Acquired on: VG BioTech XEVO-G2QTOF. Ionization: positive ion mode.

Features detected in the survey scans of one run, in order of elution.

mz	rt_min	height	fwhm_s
649.440	11.28	1.4e2	14
422.306	11.30	7.5e2	5
384.343	11.30	4.7e2	10
469.257	11.30	3.0e2	7
233.078	11.30	1.4e2	21
275.127	11.30	1.4e2	30
493.387	11.32	1.0e3	7
626.309	11.32	3.8e2	9
671.257	11.32	3.7e2	10
422.295	11.32	2.9e2	7
235.183	11.32	1.7e2	10
653.308	11.34	6.9e2	7
202.180	11.34	4.9e2	23
587.338	11.34	4.6e2	10
169.085	11.34	3.7e2	13
200.165	11.34	3.5e2	27
142.098	11.34	2.3e2	9
507.224	11.34	1.5e2	13
187.126	11.34	1.4e2	13
527.228	11.36	8.0e2	8
653.283	11.36	5.2e2	14
587.326	11.36	3.9e2	17
354.407	11.36	3.3e2	22
236.961	11.36	2.8e2	9
638.275	11.40	8.1e2	7
673.287	11.40	6.1e2	7
683.265	11.40	3.0e2	8
671.274	11.43	4.8e2	4
638.307	11.45	9.9e2	9
605.278	11.45	3.8e2	10
235.181	11.45	2.3e2	8
284.333	11.45	2.0e2	18
985.645	11.49	8.2e2	7
501.837	11.49	5.7e2	7
240.161	11.49	4.5e2	24
167.032	11.49	3.0e2	7
534.822	11.49	2.7e2	8
534.310	11.49	2.7e2	13
513.803	11.49	1.4e2	5
202.184	11.49	1.4e2	16
631.421	11.49	1.3e2	7
942.615	11.53	7.7e2	11
509.235	11.53	4.3e2	15
532.323	11.53	3.7e2	10
479.833	11.53	3.3e2	7
541.215	11.53	3.2e2	10
1029.635	11.53	1.6e2	7
598.635	11.53	1.5e2	15
964.726	11.53	1.5e2	6
512.303	11.55	9.9e2	11
490.292	11.55	9.1e2	8
788.609	11.55	3.6e2	11
523.856	11.55	3.1e2	11
468.276	11.55	3.1e2	9
534.330	11.55	2.8e2	8
233.081	11.55	2.6e2	9
207.160	11.55	2.6e2	10
920.698	11.55	2.2e2	7
1030.666	11.55	1.4e2	12
612.511	11.57	6.1e2	6
541.223	11.57	3.2e2	38
832.632	11.57	3.0e2	9
609.275	11.57	2.1e2	7
556.334	11.57	2.0e2	7
471.308	11.57	1.8e2	8
535.314	11.57	1.8e2	11
501.849	11.57	1.6e2	10
571.351	11.57	1.5e2	9
568.476	11.58	6.1e2	7
513.305	11.58	2.9e2	10
744.599	11.58	2.8e2	8
656.542	11.58	2.7e2	9
701.564	11.58	2.6e2	10
143.126	11.58	2.5e2	17
501.357	11.61	1.0e3	6
457.330	11.61	8.5e2	5
1029.657	11.61	3.0e2	7
480.431	11.61	2.8e2	7
202.179	11.61	2.5e2	11
508.454	11.61	2.0e2	6
534.814	11.61	1.7e2	7
170.099	11.61	1.3e2	11
547.386	11.65	2.4e2	10
659.232	11.65	1.9e2	26
184.988	11.65	1.7e2	9
594.273	11.65	1.7e2	16
351.199	11.67	2.2e2	6
236.965	11.67	1.8e2	16
88.113	11.67	1.7e2	8
351.189	11.68	3.5e2	9
512.316	11.68	3.0e2	9
457.314	11.68	2.6e2	10
375.215	11.68	2.4e2	3
646.251	11.68	1.9e2	11
235.182	11.68	1.9e2	13
637.252	11.68	1.6e2	17
70.065	11.68	1.5e2	22
591.397	11.68	1.4e2	6
898.587	11.69	3.4e2	4
240.156	11.69	3.2e2	11
254.155	11.69	2.9e2	11
507.203	11.69	2.2e2	11
198.148	11.69	1.8e2	23
425.155	11.69	1.8e2	3
546.384	11.69	1.8e2	8
469.259	11.69	1.5e2	12
200.131	11.69	1.3e2	5
225.167	11.71	6.6e2	11
226.178	11.71	6.1e2	21
811.535	11.71	2.4e2	8
701.409	11.71	1.7e2	4
612.505	11.71	1.6e2	6
136.081	11.71	1.4e2	12
509.230	11.72	3.7e2	13
854.558	11.72	2.7e2	2
200.166	11.72	2.7e2	11
337.216	11.72	2.0e2	13
621.261	11.72	1.7e2	12
593.272	11.73	5.1e2	13
419.313	11.73	4.7e2	8
509.221	11.73	4.4e2	6
507.221	11.73	4.0e2	16
367.185	11.73	3.9e2	13
645.259	11.73	3.2e2	10
501.349	11.73	3.0e2	4
275.125	11.73	1.9e2	9
381.163	11.73	1.9e2	12
122.922	11.73	1.8e2	12
169.090	11.73	1.5e2	15
189.961	11.73	1.3e2	13
457.268	11.74	4.9e2	10
593.278	11.74	4.7e2	9
349.180	11.74	4.5e2	16
391.285	11.74	2.7e2	5
458.266	11.74	2.7e2	4
608.267	11.74	2.0e2	4
523.207	11.74	1.9e2	11
187.128	11.74	1.7e2	18
279.087	11.74	1.5e2	17
200.126	11.74	1.5e2	31
191.961	11.74	1.4e2	32
369.203	11.74	1.3e2	10
335.194	11.76	4.8e2	9
146.977	11.76	2.8e2	8
231.098	11.76	2.6e2	8
234.961	11.76	2.2e2	8
321.128	11.76	1.5e2	12
273.110	11.76	1.3e2	10
335.198	11.79	4.7e2	31
207.157	11.79	2.6e2	6
419.321	11.79	2.4e2	8
457.282	11.79	2.3e2	9
102.073	11.79	1.4e2	12
210.152	11.79	1.4e2	9
723.489	11.79	1.3e2	10
637.403	11.80	4.0e2	7
112.088	11.80	3.6e2	18
235.179	11.80	2.8e2	9
289.141	11.82	6.3e2	30
171.149	11.82	3.9e2	34
254.151	11.82	3.6e2	11
143.123	11.82	2.9e2	8
112.085	11.82	2.9e2	10
509.320	11.82	1.4e2	7
234.966	11.83	2.6e2	15
182.191	11.83	2.3e2	19
381.173	11.83	2.1e2	10
645.232	11.83	1.5e2	8
135.080	11.84	1.0e3	32
202.181	11.84	3.6e2	10
363.150	11.84	3.0e2	17
236.144	11.84	2.7e2	17
233.081	11.84	2.5e2	7
349.186	11.84	2.2e2	8
765.501	11.84	2.0e2	8
275.127	11.84	1.8e2	7
565.149	11.84	1.7e2	6
351.193	11.85	4.4e2	12
787.451	11.85	4.0e2	7
353.209	11.85	2.9e2	12
399.189	11.85	2.7e2	5
290.144	11.85	1.5e2	12
701.401	11.85	1.4e2	7
121.064	11.87	4.1e2	22
621.282	11.87	1.7e2	8
837.511	11.87	1.6e2	9
246.115	11.87	1.5e2	11
541.235	11.87	1.5e2	5
365.166	11.88	3.1e2	15
375.211	11.88	1.5e2	15
187.124	11.92	1.4e2	13
526.317	11.94	7.9e2	11
367.189	11.94	3.8e2	16
153.135	11.94	3.6e2	3
515.856	11.94	2.9e2	8
236.143	11.94	1.8e2	10
129.063	11.94	1.4e2	4
326.374	11.94	1.3e2	17
881.599	11.96	1.0e3	7
504.306	11.96	8.5e2	8
363.160	11.96	3.0e2	10
494.342	11.96	2.4e2	7
347.179	11.96	2.2e2	5
537.863	11.96	1.9e2	4
608.288	11.96	1.6e2	10
1057.685	11.96	1.3e2	10
837.570	11.97	1.0e3	9
969.646	11.97	9.9e2	11
926.619	11.97	5.5e2	10
883.601	11.97	2.5e2	5
645.252	11.97	1.8e2	10
1015.673	11.97	1.8e2	5
882.579	11.98	3.4e2	7
706.510	11.98	3.1e2	3
527.318	11.98	3.0e2	5
527.222	11.98	2.6e2	7
570.340	11.98	2.4e2	8
728.601	11.98	1.8e2	11
138.091	11.98	1.5e2	22
516.851	11.98	1.5e2	4
541.204	11.98	1.5e2	8
548.332	12.00	5.8e2	11
1013.687	12.00	3.7e2	11
794.562	12.00	2.8e2	7
684.555	12.00	2.3e2	7
527.307	12.00	1.9e2	6
505.807	12.00	1.8e2	7
321.137	12.00	1.6e2	13
537.874	12.00	1.4e2	5
413.173	12.00	1.4e2	5
273.168	12.00	1.4e2	11
661.463	12.01	8.3e2	7
882.594	12.01	4.1e2	10
234.965	12.01	2.9e2	7
706.487	12.01	2.7e2	7
111.019	12.01	2.5e2	5
853.567	12.01	1.9e2	11
860.666	12.01	1.8e2	9
765.517	12.01	1.7e2	13
617.437	12.04	8.1e2	7
529.380	12.04	4.6e2	10
750.532	12.04	2.4e2	6
242.282	12.04	2.3e2	13
552.474	12.04	1.7e2	6
728.585	12.04	1.7e2	7
543.241	12.04	1.5e2	8
240.163	12.06	3.4e2	5
236.961	12.06	2.8e2	8
429.244	12.06	2.3e2	6
122.926	12.06	1.9e2	25
633.430	12.06	1.8e2	15
705.485	12.07	8.5e2	7
365.172	12.07	3.5e2	11
529.396	12.07	3.0e2	3
926.641	12.07	2.1e2	4
391.283	12.07	1.5e2	11
508.462	12.07	1.4e2	7
124.086	12.08	4.2e2	10
541.221	12.08	3.7e2	5
200.169	12.08	2.4e2	5
596.507	12.08	2.2e2	6
102.092	12.08	1.7e2	9
255.155	12.08	1.4e2	10
573.411	12.09	4.5e2	8
617.424	12.09	3.0e2	7
207.156	12.09	2.0e2	12
413.178	12.09	1.7e2	11
528.230	12.09	1.5e2	15
485.359	12.10	3.4e2	12
275.128	12.10	1.9e2	7
251.185	12.11	1.9e2	14
284.331	12.11	1.9e2	12
509.238	12.11	1.6e2	6
507.210	12.12	3.3e2	8
231.097	12.12	2.4e2	3
289.141	12.13	7.0e2	56
427.378	12.13	4.8e2	5
122.923	12.13	1.9e2	13
153.135	12.15	3.9e2	7
349.172	12.15	3.6e2	7
146.981	12.15	3.4e2	6
233.076	12.15	3.3e2	10
112.084	12.15	2.3e2	9
142.097	12.15	1.9e2	6
191.958	12.15	1.8e2	10
246.119	12.15	1.5e2	9
349.176	12.18	3.9e2	14
336.049	12.18	1.9e2	3
351.195	12.19	4.2e2	9
124.083	12.20	2.2e2	5
187.128	12.20	1.7e2	8
240.158	12.21	4.8e2	13
427.374	12.21	3.0e2	4
365.176	12.21	2.5e2	9
70.065	12.21	1.5e2	8
170.096	12.23	2.4e2	14
182.189	12.23	2.4e2	27
347.187	12.23	1.8e2	11
191.961	12.23	1.4e2	6
184.982	12.23	1.3e2	7
527.220	12.24	2.2e2	7
152.105	12.24	2.0e2	10
284.331	12.25	1.9e2	12
509.243	12.25	1.3e2	4
242.283	12.26	2.7e2	7
335.210	12.26	1.4e2	6
153.134	12.27	3.6e2	7
138.093	12.27	1.6e2	5
375.215	12.27	1.5e2	14
153.139	12.28	5.5e2	20
143.126	12.28	2.5e2	7
129.065	12.28	1.7e2	20
254.154	12.31	4.0e2	29
251.189	12.31	2.1e2	7
231.098	12.31	2.0e2	8
363.155	12.31	1.9e2	18
337.211	12.31	1.7e2	12
349.180	12.32	5.2e2	9
335.195	12.32	3.2e2	9
429.241	12.32	1.8e2	17
399.183	12.32	1.8e2	7
140.105	12.32	1.4e2	31
198.150	12.32	1.4e2	6
354.412	12.33	4.0e2	9
233.079	12.33	2.4e2	13
103.131	12.33	1.8e2	3
142.096	12.33	1.6e2	3
381.166	12.33	1.6e2	5
149.021	12.33	1.3e2	6
607.287	12.35	3.2e2	15
351.189	12.35	3.0e2	7
202.180	12.36	3.0e2	29
236.962	12.37	3.8e2	17
541.218	12.37	2.9e2	13
236.148	12.37	2.1e2	5
409.185	12.37	1.7e2	6
326.377	12.37	1.7e2	7
226.178	12.38	5.5e2	31
124.082	12.38	2.4e2	8
231.104	12.38	1.8e2	4
527.243	12.39	2.8e2	20
331.152	12.39	1.9e2	5
290.139	12.39	1.4e2	10
233.072	12.41	1.9e2	7
246.120	12.41	1.7e2	11
235.181	12.45	3.5e2	9
383.183	12.45	2.4e2	3
593.276	12.45	2.4e2	5
130.164	12.45	1.7e2	6
354.405	12.46	3.0e2	4
645.255	12.46	2.6e2	6
353.216	12.46	1.9e2	7
569.373	12.46	1.8e2	7
570.367	12.46	1.6e2	7
541.229	12.46	1.6e2	5
207.155	12.46	1.5e2	9
86.079	12.46	1.4e2	6
149.024	12.46	1.4e2	10
608.297	12.46	1.4e2	9
537.175	12.47	1.9e2	6
251.185	12.47	1.8e2	6
351.177	12.47	1.3e2	6
135.080	12.48	6.7e2	20
559.090	12.48	6.0e2	7
353.200	12.48	2.5e2	5
569.359	12.48	2.0e2	8
187.126	12.48	1.9e2	16
207.164	12.48	1.9e2	7
229.142	12.48	1.8e2	7
538.167	12.48	1.7e2	5
182.193	12.48	1.6e2	14
247.117	12.48	1.5e2	7
153.139	12.49	4.4e2	6
136.019	12.49	1.8e2	25
136.085	12.49	1.6e2	7
536.166	12.50	4.1e2	3
254.153	12.50	3.8e2	16
367.185	12.50	3.1e2	7
275.125	12.50	2.0e2	22
381.171	12.50	1.7e2	6
337.214	12.50	1.6e2	9
152.108	12.50	1.6e2	9
558.090	12.51	5.0e2	6
111.091	12.51	1.4e2	13
349.175	12.54	4.7e2	14
541.218	12.54	2.5e2	10
532.327	12.54	1.9e2	9
122.925	12.54	1.6e2	8
129.109	12.54	1.4e2	7
236.962	12.55	4.4e2	15
429.231	12.55	2.6e2	7
242.280	12.55	2.3e2	8
225.169	12.58	7.2e2	12
153.138	12.58	7.2e2	9
130.158	12.58	6.6e2	9
235.179	12.58	3.3e2	4
146.979	12.59	6.0e2	7
240.158	12.59	4.8e2	10
200.164	12.59	3.3e2	6
251.184	12.59	2.0e2	4
